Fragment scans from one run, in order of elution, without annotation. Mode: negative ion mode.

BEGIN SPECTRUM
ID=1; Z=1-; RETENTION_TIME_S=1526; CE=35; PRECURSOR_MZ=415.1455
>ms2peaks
mz 369.1821 intens 1.00
END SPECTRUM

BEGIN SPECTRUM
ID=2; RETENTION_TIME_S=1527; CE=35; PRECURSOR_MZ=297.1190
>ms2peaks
mz 251.1940 intens 1.00
mz 279.0288 intens 0.06
mz 253.1298 intens 0.05
END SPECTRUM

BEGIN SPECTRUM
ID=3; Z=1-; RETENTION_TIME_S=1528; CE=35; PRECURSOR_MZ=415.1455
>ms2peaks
mz 369.1697 intens 1.00
END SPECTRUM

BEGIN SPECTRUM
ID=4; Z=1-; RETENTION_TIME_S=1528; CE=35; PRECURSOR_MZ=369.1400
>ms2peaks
mz 237.1168 intens 1.00
mz 161.0562 intens 0.16
mz 293.1684 intens 0.10
mz 233.1413 intens 0.04
END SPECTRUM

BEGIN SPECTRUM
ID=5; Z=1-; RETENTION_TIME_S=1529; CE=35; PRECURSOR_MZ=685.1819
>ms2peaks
mz 667.1474 intens 1.00
mz 668.0725 intens 0.78
mz 626.1342 intens 0.54
mz 625.1973 intens 0.50
mz 521.3033 intens 0.33
mz 581.2745 intens 0.18
mz 345.0846 intens 0.17
mz 539.1052 intens 0.13
mz 582.1912 intens 0.13
mz 522.2909 intens 0.10
mz 363.1187 intens 0.10
mz 320.9743 intens 0.08
mz 346.1164 intens 0.07
mz 303.1329 intens 0.06
mz 480.2638 intens 0.05
END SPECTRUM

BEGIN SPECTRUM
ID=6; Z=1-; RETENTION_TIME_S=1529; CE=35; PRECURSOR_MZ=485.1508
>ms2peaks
mz 369.2123 intens 1.00
mz 341.2484 intens 0.12
mz 329.2365 intens 0.06
mz 441.4355 intens 0.06
mz 467.2891 intens 0.05
END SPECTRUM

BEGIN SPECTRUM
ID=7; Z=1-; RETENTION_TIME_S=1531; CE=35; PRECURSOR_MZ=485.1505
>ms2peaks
mz 369.2416 intens 1.00
mz 341.2396 intens 0.07
mz 467.2068 intens 0.05
END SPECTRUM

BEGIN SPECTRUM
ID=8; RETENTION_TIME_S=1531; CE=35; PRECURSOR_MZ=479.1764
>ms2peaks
mz 461.1492 intens 1.00
mz 363.0555 intens 0.48
mz 433.1161 intens 0.29
mz 410.3056 intens 0.23
mz 389.2232 intens 0.23
mz 443.0883 intens 0.18
mz 179.1609 intens 0.16
mz 348.0277 intens 0.14
mz 381.0491 intens 0.11
mz 323.2127 intens 0.10
mz 299.0458 intens 0.10
mz 330.0316 intens 0.10
mz 333.2349 intens 0.09
mz 243.1924 intens 0.09
mz 297.9924 intens 0.09
mz 416.6691 intens 0.08
mz 193.0377 intens 0.08
mz 341.2428 intens 0.07
END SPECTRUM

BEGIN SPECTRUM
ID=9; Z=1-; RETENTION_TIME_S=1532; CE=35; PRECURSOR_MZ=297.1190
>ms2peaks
mz 251.1736 intens 1.00
mz 114.9346 intens 0.05
mz 252.9575 intens 0.05
mz 279.1483 intens 0.05
END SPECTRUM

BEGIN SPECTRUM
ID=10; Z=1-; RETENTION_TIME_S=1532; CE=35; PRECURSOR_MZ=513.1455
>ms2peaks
mz 473.2044 intens 1.00
mz 455.2036 intens 0.67
mz 397.2227 intens 0.27
mz 265.0143 intens 0.21
mz 399.2229 intens 0.20
mz 482.9956 intens 0.15
mz 497.1398 intens 0.12
mz 283.1616 intens 0.10
mz 361.0772 intens 0.08
mz 469.1800 intens 0.05
mz 440.6705 intens 0.05
mz 423.2133 intens 0.05
mz 379.1611 intens 0.04
END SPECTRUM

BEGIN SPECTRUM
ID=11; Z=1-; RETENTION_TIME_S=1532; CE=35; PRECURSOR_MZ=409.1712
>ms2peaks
mz 365.0941 intens 1.00
mz 255.2242 intens 0.20
mz 375.1026 intens 0.15
mz 279.1597 intens 0.12
mz 393.2491 intens 0.12
mz 325.1148 intens 0.11
mz 363.1375 intens 0.10
mz 257.2461 intens 0.10
mz 367.2242 intens 0.09
mz 290.7586 intens 0.09
mz 243.0951 intens 0.09
mz 391.8904 intens 0.08
mz 272.0841 intens 0.07
mz 364.3457 intens 0.06
mz 330.9907 intens 0.06
mz 341.2950 intens 0.06
mz 356.9440 intens 0.05
mz 249.0452 intens 0.05
END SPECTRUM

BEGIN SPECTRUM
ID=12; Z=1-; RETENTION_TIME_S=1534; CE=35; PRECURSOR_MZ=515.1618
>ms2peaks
mz 473.1777 intens 1.00
mz 455.1213 intens 0.86
mz 265.1527 intens 0.29
mz 483.1902 intens 0.25
mz 397.2501 intens 0.12
mz 423.2235 intens 0.09
mz 379.2907 intens 0.08
mz 283.1806 intens 0.08
mz 399.0257 intens 0.07
mz 497.1617 intens 0.06
mz 361.0096 intens 0.05
mz 325.2902 intens 0.05
END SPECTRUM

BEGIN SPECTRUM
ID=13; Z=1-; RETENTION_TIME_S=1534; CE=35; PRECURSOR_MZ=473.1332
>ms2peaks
mz 455.2386 intens 1.00
mz 279.2397 intens 0.16
mz 427.0809 intens 0.13
mz 437.2335 intens 0.05
END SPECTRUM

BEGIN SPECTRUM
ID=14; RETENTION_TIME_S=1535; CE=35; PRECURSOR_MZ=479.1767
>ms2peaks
mz 363.2258 intens 1.00
mz 461.0954 intens 1.00
mz 381.1259 intens 0.42
mz 325.2491 intens 0.28
mz 433.0579 intens 0.18
mz 345.0346 intens 0.17
mz 299.3545 intens 0.16
mz 349.1673 intens 0.16
mz 260.9759 intens 0.15
mz 422.2515 intens 0.15
mz 317.0523 intens 0.13
mz 391.0168 intens 0.13
mz 358.8310 intens 0.13
mz 361.1798 intens 0.12
mz 298.0560 intens 0.10
mz 179.2224 intens 0.09
mz 395.3617 intens 0.08
mz 245.9158 intens 0.07
END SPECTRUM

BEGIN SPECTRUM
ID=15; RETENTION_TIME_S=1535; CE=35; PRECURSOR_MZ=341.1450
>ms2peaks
mz 295.1957 intens 1.00
mz 323.2511 intens 0.05
mz 179.0740 intens 0.05
END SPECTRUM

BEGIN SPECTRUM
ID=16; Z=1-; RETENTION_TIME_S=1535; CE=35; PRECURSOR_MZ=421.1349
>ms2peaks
mz 375.1073 intens 1.00
mz 178.9360 intens 0.12
mz 334.1311 intens 0.11
mz 167.0221 intens 0.06
mz 377.2934 intens 0.06
mz 333.1998 intens 0.06
mz 357.1176 intens 0.06
mz 300.9808 intens 0.05
mz 403.3592 intens 0.05
END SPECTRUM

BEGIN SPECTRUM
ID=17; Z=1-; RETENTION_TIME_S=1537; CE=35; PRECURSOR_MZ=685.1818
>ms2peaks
mz 667.0893 intens 1.00
mz 625.1524 intens 0.29
mz 521.1682 intens 0.26
mz 581.1664 intens 0.20
mz 344.9926 intens 0.09
mz 321.0489 intens 0.08
mz 539.1538 intens 0.08
mz 303.1235 intens 0.06
mz 363.0389 intens 0.05
END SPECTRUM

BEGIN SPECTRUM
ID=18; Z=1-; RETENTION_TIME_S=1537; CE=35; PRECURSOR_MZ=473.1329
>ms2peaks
mz 455.0979 intens 1.00
mz 279.0864 intens 0.23
mz 437.1915 intens 0.09
mz 427.0278 intens 0.08
mz 375.2744 intens 0.06
mz 413.2235 intens 0.05
mz 261.1401 intens 0.04
END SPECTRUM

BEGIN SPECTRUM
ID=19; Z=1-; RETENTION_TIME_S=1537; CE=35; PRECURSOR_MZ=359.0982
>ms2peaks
mz 197.0857 intens 1.00
mz 179.0043 intens 0.39
mz 118.9518 intens 0.24
mz 315.2929 intens 0.23
mz 112.9735 intens 0.16
mz 143.1852 intens 0.08
mz 341.0585 intens 0.07
mz 153.1318 intens 0.06
mz 135.1261 intens 0.05
mz 130.9220 intens 0.05
END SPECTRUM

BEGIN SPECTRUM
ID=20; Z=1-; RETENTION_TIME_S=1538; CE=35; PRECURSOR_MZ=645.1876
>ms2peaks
mz 586.3195 intens 1.00
mz 585.4379 intens 0.44
mz 514.1580 intens 0.36
mz 568.2488 intens 0.33
mz 513.1324 intens 0.22
mz 454.2233 intens 0.11
mz 567.2531 intens 0.10
mz 604.3477 intens 0.08
mz 435.0805 intens 0.06
mz 453.1755 intens 0.04
END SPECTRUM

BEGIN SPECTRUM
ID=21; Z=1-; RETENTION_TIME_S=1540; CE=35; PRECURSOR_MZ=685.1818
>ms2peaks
mz 667.0803 intens 1.00
mz 521.2067 intens 0.22
mz 625.1463 intens 0.20
mz 581.1397 intens 0.18
mz 539.1144 intens 0.08
mz 344.9814 intens 0.07
mz 321.1541 intens 0.06
mz 303.1932 intens 0.05
END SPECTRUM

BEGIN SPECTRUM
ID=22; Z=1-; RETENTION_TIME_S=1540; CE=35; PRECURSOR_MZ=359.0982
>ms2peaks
mz 197.0889 intens 1.00
mz 179.0730 intens 0.29
mz 118.8728 intens 0.16
mz 113.0297 intens 0.13
mz 135.1346 intens 0.08
mz 315.2894 intens 0.06
END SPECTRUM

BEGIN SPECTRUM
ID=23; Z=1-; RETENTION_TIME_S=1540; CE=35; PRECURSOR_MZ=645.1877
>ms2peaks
mz 586.2837 intens 1.00
mz 585.2311 intens 0.72
mz 513.2275 intens 0.47
mz 568.3269 intens 0.31
mz 514.2271 intens 0.24
mz 567.1653 intens 0.18
mz 453.1464 intens 0.13
mz 454.2460 intens 0.08
mz 603.3270 intens 0.06
mz 604.2337 intens 0.06
END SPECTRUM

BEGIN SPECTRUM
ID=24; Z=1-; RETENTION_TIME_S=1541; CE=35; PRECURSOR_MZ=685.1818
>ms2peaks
mz 669.1474 intens 1.00
mz 668.0858 intens 0.55
mz 583.1258 intens 0.20
mz 627.2617 intens 0.18
mz 522.1401 intens 0.11
mz 541.2005 intens 0.09
mz 582.1379 intens 0.09
mz 523.2434 intens 0.07
mz 540.1856 intens 0.06
mz 521.1240 intens 0.06
mz 667.4168 intens 0.06
mz 304.2978 intens 0.05
mz 302.9476 intens 0.05
mz 364.1282 intens 0.04
END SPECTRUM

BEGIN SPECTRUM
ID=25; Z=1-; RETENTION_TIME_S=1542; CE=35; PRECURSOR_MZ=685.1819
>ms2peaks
mz 669.2034 intens 1.00
mz 668.3173 intens 0.55
mz 583.1851 intens 0.19
mz 523.1613 intens 0.14
mz 627.2570 intens 0.11
mz 522.2029 intens 0.11
mz 521.0609 intens 0.08
mz 667.4146 intens 0.07
mz 581.2127 intens 0.05
mz 582.1921 intens 0.05
END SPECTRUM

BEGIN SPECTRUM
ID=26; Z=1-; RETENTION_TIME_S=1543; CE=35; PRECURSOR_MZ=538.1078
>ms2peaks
mz 470.2314 intens 1.00
mz 520.1363 intens 0.93
mz 409.1239 intens 0.41
mz 502.2036 intens 0.34
mz 452.2562 intens 0.32
mz 341.2543 intens 0.31
mz 504.1456 intens 0.30
mz 374.9116 intens 0.24
mz 383.0938 intens 0.16
mz 486.0620 intens 0.15
mz 254.0718 intens 0.12
mz 437.3230 intens 0.12
mz 373.1418 intens 0.11
mz 323.0486 intens 0.11
mz 484.1945 intens 0.10
mz 322.0797 intens 0.08
mz 463.2095 intens 0.07
mz 434.1364 intens 0.07
END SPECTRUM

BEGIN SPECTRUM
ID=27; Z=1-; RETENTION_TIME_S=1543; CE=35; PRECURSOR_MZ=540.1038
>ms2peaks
mz 470.2784 intens 1.00
mz 522.2150 intens 0.72
mz 504.2623 intens 0.56
mz 452.1547 intens 0.28
mz 375.0442 intens 0.25
mz 341.2109 intens 0.23
mz 411.1466 intens 0.20
mz 486.1175 intens 0.13
mz 254.1444 intens 0.12
mz 383.1568 intens 0.10
mz 439.3649 intens 0.10
mz 394.9685 intens 0.08
mz 323.1875 intens 0.07
mz 197.1211 intens 0.06
mz 324.1616 intens 0.05
mz 435.1172 intens 0.05
mz 272.1135 intens 0.04
mz 426.1765 intens 0.04
END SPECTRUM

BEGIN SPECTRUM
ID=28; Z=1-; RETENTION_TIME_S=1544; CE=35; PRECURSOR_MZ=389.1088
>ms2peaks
mz 372.0399 intens 1.00
mz 345.9641 intens 0.45
mz 309.8802 intens 0.33
mz 227.0037 intens 0.33
mz 118.9557 intens 0.23
mz 208.9651 intens 0.21
mz 354.3348 intens 0.19
mz 216.1894 intens 0.18
mz 259.2039 intens 0.18
mz 142.9253 intens 0.18
mz 250.9663 intens 0.17
mz 226.0673 intens 0.16
mz 269.2375 intens 0.15
mz 209.9726 intens 0.14
mz 228.0436 intens 0.13
mz 361.3525 intens 0.13
mz 272.0460 intens 0.13
mz 178.9367 intens 0.12
END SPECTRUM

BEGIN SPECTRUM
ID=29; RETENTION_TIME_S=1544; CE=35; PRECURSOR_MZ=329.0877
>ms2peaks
mz 148.8906 intens 1.00
mz 119.0429 intens 0.33
mz 105.0162 intens 0.22
mz 283.1913 intens 0.20
mz 161.0019 intens 0.19
mz 112.9456 intens 0.17
mz 100.9325 intens 0.13
mz 122.9772 intens 0.08
mz 268.9952 intens 0.07
mz 285.1697 intens 0.07
mz 311.0751 intens 0.06
mz 293.2092 intens 0.06
mz 192.8841 intens 0.05
mz 131.0367 intens 0.05
mz 177.0504 intens 0.04
mz 167.0676 intens 0.04
END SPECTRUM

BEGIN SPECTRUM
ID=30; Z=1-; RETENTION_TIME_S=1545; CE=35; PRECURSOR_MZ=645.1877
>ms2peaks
mz 585.2070 intens 1.00
mz 513.2573 intens 0.41
mz 567.2098 intens 0.29
mz 453.2661 intens 0.12
mz 603.2383 intens 0.06
mz 435.1700 intens 0.04
END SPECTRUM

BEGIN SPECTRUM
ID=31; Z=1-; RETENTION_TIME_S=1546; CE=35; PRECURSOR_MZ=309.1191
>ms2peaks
mz 147.0572 intens 1.00
mz 129.0570 intens 0.27
mz 100.9583 intens 0.12
mz 291.1054 intens 0.06
mz 112.9501 intens 0.05
mz 119.0227 intens 0.04
mz 249.2135 intens 0.04
END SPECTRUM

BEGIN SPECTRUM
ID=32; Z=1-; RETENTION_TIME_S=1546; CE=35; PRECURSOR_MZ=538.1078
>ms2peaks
mz 470.2128 intens 1.00
mz 520.1605 intens 0.63
mz 452.1979 intens 0.40
mz 341.1931 intens 0.31
mz 502.1053 intens 0.28
mz 504.2495 intens 0.26
mz 375.0929 intens 0.19
mz 409.1850 intens 0.18
mz 373.0553 intens 0.17
mz 519.5308 intens 0.15
mz 383.0942 intens 0.12
mz 323.0986 intens 0.11
mz 254.1694 intens 0.11
mz 484.2078 intens 0.09
mz 426.3320 intens 0.08
mz 486.1541 intens 0.08
mz 463.1657 intens 0.07
mz 437.0680 intens 0.07
END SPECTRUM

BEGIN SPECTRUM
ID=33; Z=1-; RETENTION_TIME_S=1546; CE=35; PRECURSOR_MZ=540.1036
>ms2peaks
mz 470.1930 intens 1.00
mz 522.2636 intens 0.79
mz 504.1055 intens 0.59
mz 452.1780 intens 0.37
mz 341.0799 intens 0.33
mz 375.2141 intens 0.29
mz 486.2557 intens 0.26
mz 411.0124 intens 0.23
mz 521.4708 intens 0.21
mz 254.0241 intens 0.19
mz 323.1338 intens 0.17
mz 383.1985 intens 0.15
mz 460.1829 intens 0.11
mz 439.2741 intens 0.09
mz 471.0753 intens 0.09
mz 324.0303 intens 0.08
mz 465.0422 intens 0.08
mz 197.0415 intens 0.08
END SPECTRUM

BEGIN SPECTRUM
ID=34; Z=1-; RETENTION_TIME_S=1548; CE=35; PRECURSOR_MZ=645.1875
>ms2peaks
mz 585.2682 intens 1.00
mz 513.2081 intens 0.35
mz 567.2279 intens 0.30
mz 453.2442 intens 0.10
mz 603.3068 intens 0.08
END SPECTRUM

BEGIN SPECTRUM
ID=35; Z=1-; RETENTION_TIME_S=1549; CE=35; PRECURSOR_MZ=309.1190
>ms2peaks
mz 146.9918 intens 1.00
mz 129.0343 intens 0.29
mz 100.9784 intens 0.14
mz 291.1406 intens 0.08
mz 113.0158 intens 0.07
mz 118.9563 intens 0.06
mz 143.0661 intens 0.05
END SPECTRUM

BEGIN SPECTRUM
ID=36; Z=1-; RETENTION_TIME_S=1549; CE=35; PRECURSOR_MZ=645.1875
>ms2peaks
mz 605.1608 intens 1.00
mz 587.3459 intens 0.81
mz 615.1939 intens 0.39
mz 586.4811 intens 0.32
mz 415.2386 intens 0.25
mz 585.6487 intens 0.19
mz 569.1590 intens 0.18
mz 515.1409 intens 0.16
mz 514.1750 intens 0.16
mz 555.2658 intens 0.15
mz 397.2772 intens 0.14
mz 265.0270 intens 0.10
mz 379.2764 intens 0.09
mz 513.1439 intens 0.07
mz 573.2706 intens 0.06
mz 283.2068 intens 0.06
mz 568.1293 intens 0.04
mz 454.1758 intens 0.04
END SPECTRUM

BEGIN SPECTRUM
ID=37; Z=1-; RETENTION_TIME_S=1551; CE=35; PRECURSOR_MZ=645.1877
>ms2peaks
mz 605.2700 intens 1.00
mz 587.2183 intens 0.98
mz 615.2233 intens 0.46
mz 586.1471 intens 0.38
mz 415.2532 intens 0.24
mz 397.2207 intens 0.22
mz 265.1348 intens 0.15
mz 514.2228 intens 0.14
mz 379.2562 intens 0.12
mz 283.0981 intens 0.12
mz 513.2333 intens 0.10
mz 573.2758 intens 0.09
mz 555.2766 intens 0.08
mz 529.3190 intens 0.08
mz 511.2485 intens 0.07
mz 515.3613 intens 0.06
mz 629.1605 intens 0.05
mz 568.1865 intens 0.05
END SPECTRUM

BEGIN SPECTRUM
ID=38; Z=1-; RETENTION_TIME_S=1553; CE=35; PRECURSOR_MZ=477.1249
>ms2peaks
mz 459.1383 intens 1.00
mz 337.2749 intens 0.87
mz 277.1909 intens 0.40
mz 319.1430 intens 0.21
mz 301.0827 intens 0.19
mz 427.1650 intens 0.18
mz 174.8237 intens 0.16
mz 217.0081 intens 0.15
mz 417.1921 intens 0.14
mz 354.9865 intens 0.13
mz 156.8433 intens 0.12
mz 287.1677 intens 0.11
mz 297.1179 intens 0.10
mz 441.3240 intens 0.08
mz 357.2451 intens 0.08
mz 170.9343 intens 0.07
mz 385.3524 intens 0.06
mz 259.1628 intens 0.06
END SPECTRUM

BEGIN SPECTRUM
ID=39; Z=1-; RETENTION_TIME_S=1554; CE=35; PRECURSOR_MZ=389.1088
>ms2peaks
mz 227.1241 intens 1.00
mz 119.0123 intens 0.52
mz 112.9426 intens 0.40
mz 371.1987 intens 0.38
mz 345.0931 intens 0.32
mz 208.9587 intens 0.22
mz 226.0718 intens 0.19
mz 224.9626 intens 0.14
mz 327.1871 intens 0.12
mz 268.1552 intens 0.11
mz 343.1029 intens 0.10
mz 143.0945 intens 0.10
mz 153.0037 intens 0.09
mz 161.2099 intens 0.09
mz 130.8558 intens 0.08
mz 168.1920 intens 0.08
mz 204.9674 intens 0.06
mz 179.0652 intens 0.06
END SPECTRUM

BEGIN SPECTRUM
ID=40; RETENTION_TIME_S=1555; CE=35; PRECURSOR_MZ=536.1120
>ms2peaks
mz 470.2563 intens 1.00
mz 518.2159 intens 0.89
mz 502.1884 intens 0.62
mz 452.1466 intens 0.38
mz 373.2142 intens 0.35
mz 407.1066 intens 0.34
mz 341.0995 intens 0.25
mz 484.1113 intens 0.18
mz 254.2122 intens 0.17
mz 323.1954 intens 0.13
mz 435.1802 intens 0.12
mz 383.2194 intens 0.11
mz 426.2281 intens 0.10
mz 272.1150 intens 0.09
mz 319.9689 intens 0.09
mz 461.1613 intens 0.09
mz 395.2291 intens 0.09
mz 433.2786 intens 0.08
END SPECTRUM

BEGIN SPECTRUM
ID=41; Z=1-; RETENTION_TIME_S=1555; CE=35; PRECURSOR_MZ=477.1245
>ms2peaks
mz 337.2144 intens 1.00
mz 459.1932 intens 0.64
mz 277.1246 intens 0.44
mz 429.1599 intens 0.26
mz 301.1173 intens 0.25
mz 175.0416 intens 0.24
mz 417.3063 intens 0.22
mz 217.1235 intens 0.19
mz 445.2756 intens 0.18
mz 156.8677 intens 0.13
mz 389.2236 intens 0.11
mz 395.1484 intens 0.11
mz 319.0982 intens 0.11
mz 275.1474 intens 0.10
mz 199.1198 intens 0.10
mz 415.0432 intens 0.09
mz 357.2665 intens 0.09
mz 355.0844 intens 0.08
END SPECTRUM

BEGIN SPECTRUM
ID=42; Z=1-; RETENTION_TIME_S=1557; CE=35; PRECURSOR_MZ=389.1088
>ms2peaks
mz 227.0780 intens 1.00
mz 225.2202 intens 0.54
mz 119.0317 intens 0.42
mz 226.0954 intens 0.41
mz 268.1143 intens 0.41
mz 345.0822 intens 0.41
mz 112.8703 intens 0.30
mz 153.0778 intens 0.29
mz 198.0588 intens 0.27
mz 209.0562 intens 0.22
mz 138.9608 intens 0.19
mz 371.1266 intens 0.19
mz 130.9474 intens 0.16
mz 148.8555 intens 0.15
mz 154.0800 intens 0.15
mz 197.0589 intens 0.14
mz 370.0871 intens 0.12
mz 344.0825 intens 0.11
END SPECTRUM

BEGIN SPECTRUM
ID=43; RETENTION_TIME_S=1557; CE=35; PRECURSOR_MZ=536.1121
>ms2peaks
mz 470.2233 intens 1.00
mz 518.1786 intens 0.94
mz 502.2446 intens 0.65
mz 452.1477 intens 0.38
mz 407.0892 intens 0.36
mz 341.0997 intens 0.35
mz 373.1691 intens 0.34
mz 484.1478 intens 0.27
mz 254.1973 intens 0.20
mz 383.1244 intens 0.20
mz 323.2095 intens 0.17
mz 435.2361 intens 0.15
mz 426.2733 intens 0.09
mz 197.0334 intens 0.08
mz 272.1620 intens 0.07
mz 461.1970 intens 0.07
mz 433.2989 intens 0.06
mz 395.2448 intens 0.06
END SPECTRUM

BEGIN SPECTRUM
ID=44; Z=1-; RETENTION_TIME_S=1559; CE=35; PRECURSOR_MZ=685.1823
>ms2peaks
mz 668.1498 intens 1.00
mz 667.1450 intens 0.77
mz 521.1782 intens 0.23
mz 582.2173 intens 0.20
mz 522.2071 intens 0.16
mz 581.1221 intens 0.16
mz 321.0206 intens 0.09
mz 625.1025 intens 0.09
mz 539.1014 intens 0.09
mz 345.1685 intens 0.08
mz 626.2689 intens 0.07
mz 363.0490 intens 0.05
mz 540.2210 intens 0.05
END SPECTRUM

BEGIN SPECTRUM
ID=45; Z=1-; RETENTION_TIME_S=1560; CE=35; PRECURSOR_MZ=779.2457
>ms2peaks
mz 747.3666 intens 1.00
mz 719.2703 intens 0.93
mz 737.3179 intens 0.77
mz 547.3075 intens 0.42
mz 397.1779 intens 0.26
mz 687.1387 intens 0.18
mz 511.1665 intens 0.13
mz 415.2499 intens 0.12
mz 529.3173 intens 0.12
mz 761.3669 intens 0.10
mz 265.1387 intens 0.09
mz 661.2474 intens 0.09
mz 389.0912 intens 0.07
mz 643.0252 intens 0.07
mz 317.1994 intens 0.07
mz 705.2313 intens 0.06
mz 701.3461 intens 0.05
mz 735.1763 intens 0.05
END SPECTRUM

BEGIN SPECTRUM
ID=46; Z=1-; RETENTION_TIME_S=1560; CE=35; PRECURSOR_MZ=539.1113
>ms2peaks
mz 470.1593 intens 1.00
mz 520.1155 intens 0.96
mz 502.1688 intens 0.34
mz 452.1614 intens 0.33
mz 409.1732 intens 0.30
mz 504.2282 intens 0.28
mz 521.1996 intens 0.28
mz 471.3121 intens 0.27
mz 341.2144 intens 0.24
mz 373.1904 intens 0.21
mz 254.1834 intens 0.16
mz 383.1165 intens 0.14
mz 375.1717 intens 0.13
mz 323.1898 intens 0.11
mz 484.1675 intens 0.11
mz 486.2766 intens 0.09
mz 503.1607 intens 0.09
mz 437.1924 intens 0.09
END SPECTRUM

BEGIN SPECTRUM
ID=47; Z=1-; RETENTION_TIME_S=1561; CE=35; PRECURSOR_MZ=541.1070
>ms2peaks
mz 522.0828 intens 1.00
mz 470.2004 intens 0.92
mz 471.1698 intens 0.78
mz 523.1774 intens 0.67
mz 504.1535 intens 0.56
mz 505.1402 intens 0.46
mz 375.2567 intens 0.39
mz 453.1876 intens 0.34
mz 411.0531 intens 0.32
mz 341.1349 intens 0.30
mz 452.2227 intens 0.30
mz 486.1115 intens 0.26
mz 254.0546 intens 0.21
mz 487.1928 intens 0.19
mz 412.1634 intens 0.19
mz 342.2137 intens 0.17
mz 324.1411 intens 0.16
mz 376.1328 intens 0.16
END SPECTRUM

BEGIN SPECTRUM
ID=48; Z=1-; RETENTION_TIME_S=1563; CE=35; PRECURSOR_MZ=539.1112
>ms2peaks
mz 470.1726 intens 1.00
mz 520.1091 intens 0.88
mz 452.1721 intens 0.34
mz 502.1696 intens 0.31
mz 471.2943 intens 0.29
mz 341.2238 intens 0.29
mz 521.2080 intens 0.28
mz 504.1688 intens 0.28
mz 409.2328 intens 0.25
mz 373.1599 intens 0.18
mz 383.2281 intens 0.14
mz 375.1963 intens 0.13
mz 254.1995 intens 0.13
mz 331.1988 intens 0.13
mz 453.2632 intens 0.13
mz 503.1703 intens 0.12
mz 323.1435 intens 0.10
mz 484.1569 intens 0.10
END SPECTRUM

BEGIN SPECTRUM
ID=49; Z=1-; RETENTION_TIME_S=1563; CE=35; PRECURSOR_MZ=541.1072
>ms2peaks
mz 522.1035 intens 1.00
mz 470.2493 intens 0.98
mz 504.2154 intens 0.68
mz 471.2574 intens 0.58
mz 523.0663 intens 0.56
mz 452.1362 intens 0.41
mz 411.1368 intens 0.34
mz 375.0735 intens 0.33
mz 341.1348 intens 0.31
mz 505.1618 intens 0.31
mz 486.0974 intens 0.28
mz 453.1751 intens 0.27
mz 342.1753 intens 0.20
mz 254.1431 intens 0.17
mz 487.2302 intens 0.17
mz 383.2987 intens 0.15
mz 376.0616 intens 0.15
mz 465.1403 intens 0.15
END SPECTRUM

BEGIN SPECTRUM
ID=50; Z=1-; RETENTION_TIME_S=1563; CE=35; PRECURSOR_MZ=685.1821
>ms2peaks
mz 668.1087 intens 1.00
mz 667.0463 intens 0.42
mz 582.1868 intens 0.16
mz 521.2894 intens 0.10
mz 522.2322 intens 0.09
mz 581.3714 intens 0.08
mz 540.2004 intens 0.05
mz 363.1522 intens 0.05
mz 626.0228 intens 0.05
mz 303.1110 intens 0.04
END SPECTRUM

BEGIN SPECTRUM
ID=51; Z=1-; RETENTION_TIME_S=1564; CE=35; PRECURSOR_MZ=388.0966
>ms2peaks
mz 225.0415 intens 1.00
mz 226.0375 intens 0.95
mz 153.0018 intens 0.92
mz 154.0028 intens 0.47
mz 197.0624 intens 0.41
mz 266.9969 intens 0.35
mz 268.0901 intens 0.34
mz 198.1023 intens 0.31
mz 139.0329 intens 0.11
mz 138.0941 intens 0.11
mz 122.9538 intens 0.09
mz 342.2442 intens 0.06
mz 328.1524 intens 0.06
mz 124.0079 intens 0.05
mz 327.0749 intens 0.05
mz 164.0775 intens 0.05
mz 369.3304 intens 0.04
mz 160.9644 intens 0.04
END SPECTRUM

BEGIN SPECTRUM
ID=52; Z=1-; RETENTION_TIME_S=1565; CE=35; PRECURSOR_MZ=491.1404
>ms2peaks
mz 473.2587 intens 1.00
mz 375.2584 intens 0.31
mz 357.1046 intens 0.15
mz 444.8917 intens 0.07
mz 455.2301 intens 0.04
END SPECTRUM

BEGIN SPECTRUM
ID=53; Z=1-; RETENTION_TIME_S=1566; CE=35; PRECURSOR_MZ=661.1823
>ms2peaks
mz 629.2885 intens 1.00
mz 471.1716 intens 0.65
mz 585.2175 intens 0.48
mz 643.3018 intens 0.24
mz 513.2036 intens 0.21
mz 619.2687 intens 0.15
mz 567.2776 intens 0.11
mz 601.2690 intens 0.10
mz 411.2391 intens 0.05
mz 435.2201 intens 0.05
mz 453.2017 intens 0.05
END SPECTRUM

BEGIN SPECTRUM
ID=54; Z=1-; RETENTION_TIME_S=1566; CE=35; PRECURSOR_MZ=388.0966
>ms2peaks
mz 225.0033 intens 1.00
mz 226.1010 intens 0.90
mz 153.0257 intens 0.78
mz 154.0808 intens 0.59
mz 267.1161 intens 0.39
mz 268.1191 intens 0.35
mz 197.0616 intens 0.34
mz 198.1525 intens 0.21
mz 138.0956 intens 0.14
mz 123.0967 intens 0.08
mz 138.9695 intens 0.07
mz 370.2722 intens 0.07
mz 328.0880 intens 0.05
mz 327.0980 intens 0.05
mz 182.0208 intens 0.05
mz 240.0907 intens 0.04
END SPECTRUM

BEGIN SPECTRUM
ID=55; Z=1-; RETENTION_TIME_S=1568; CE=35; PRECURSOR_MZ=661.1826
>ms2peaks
mz 629.2828 intens 1.00
mz 471.1257 intens 0.64
mz 585.2591 intens 0.40
mz 643.2285 intens 0.28
mz 513.2178 intens 0.18
mz 567.2620 intens 0.12
mz 601.2546 intens 0.11
mz 619.2562 intens 0.11
mz 453.1982 intens 0.07
mz 495.2578 intens 0.05
mz 411.2591 intens 0.04
END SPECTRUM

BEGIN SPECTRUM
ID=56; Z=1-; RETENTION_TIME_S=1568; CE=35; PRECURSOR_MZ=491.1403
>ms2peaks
mz 473.1973 intens 1.00
mz 375.1401 intens 0.34
mz 357.1294 intens 0.19
mz 447.1374 intens 0.11
mz 397.2170 intens 0.08
mz 337.1377 intens 0.07
mz 445.2098 intens 0.05
END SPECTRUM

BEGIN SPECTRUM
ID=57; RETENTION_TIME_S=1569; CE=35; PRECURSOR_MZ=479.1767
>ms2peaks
mz 435.1521 intens 1.00
mz 369.3061 intens 0.56
mz 413.2282 intens 0.46
mz 363.0720 intens 0.30
mz 461.0864 intens 0.29
mz 357.2615 intens 0.18
mz 401.1222 intens 0.14
mz 284.0464 intens 0.13
mz 395.2142 intens 0.11
mz 325.2783 intens 0.08
mz 433.1370 intens 0.06
mz 323.3208 intens 0.06
mz 462.0563 intens 0.05
mz 197.0598 intens 0.05
mz 299.1155 intens 0.05
mz 262.9072 intens 0.05
mz 349.9688 intens 0.04
END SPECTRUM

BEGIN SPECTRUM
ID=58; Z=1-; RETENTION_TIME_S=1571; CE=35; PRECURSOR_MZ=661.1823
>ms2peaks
mz 629.1768 intens 1.00
mz 471.2619 intens 0.70
mz 585.2968 intens 0.39
mz 630.2686 intens 0.29
mz 643.2343 intens 0.27
mz 513.2141 intens 0.20
mz 472.2700 intens 0.16
mz 619.2358 intens 0.13
mz 567.1956 intens 0.13
mz 601.2017 intens 0.11
mz 586.2476 intens 0.11
mz 644.2621 intens 0.10
mz 453.2037 intens 0.09
mz 495.2234 intens 0.06
mz 514.2963 intens 0.05
mz 568.2586 intens 0.05
mz 411.2835 intens 0.04
END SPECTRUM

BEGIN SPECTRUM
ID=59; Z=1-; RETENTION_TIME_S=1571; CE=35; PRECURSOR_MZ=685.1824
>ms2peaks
mz 667.1704 intens 1.00
mz 521.1190 intens 0.16
mz 581.2398 intens 0.15
mz 539.1045 intens 0.07
mz 303.0603 intens 0.06
mz 625.2145 intens 0.05
mz 321.1043 intens 0.04
END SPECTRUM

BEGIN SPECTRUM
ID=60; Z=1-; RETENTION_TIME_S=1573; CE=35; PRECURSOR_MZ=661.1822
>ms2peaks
mz 629.1672 intens 1.00
mz 471.2069 intens 0.66
mz 585.1968 intens 0.36
mz 630.2247 intens 0.36
mz 643.2034 intens 0.25
mz 472.2880 intens 0.21
mz 513.2197 intens 0.20
mz 586.2355 intens 0.16
mz 567.1830 intens 0.12
mz 644.2359 intens 0.11
mz 601.2085 intens 0.10
mz 619.2370 intens 0.10
mz 453.1420 intens 0.08
mz 514.2984 intens 0.06
mz 620.2938 intens 0.06
mz 495.1124 intens 0.06
mz 411.2439 intens 0.05
mz 568.2579 intens 0.05
END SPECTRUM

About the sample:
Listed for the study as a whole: Petroselinum crispum, blank sample
Instrument: LTQ-FT (Thermo Fisher Scientific)
Sample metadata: cultivar: Paramount; organism: Petroselinum crispum; tissue: shoot
Title: LC-MS analysis of parsley
Accession: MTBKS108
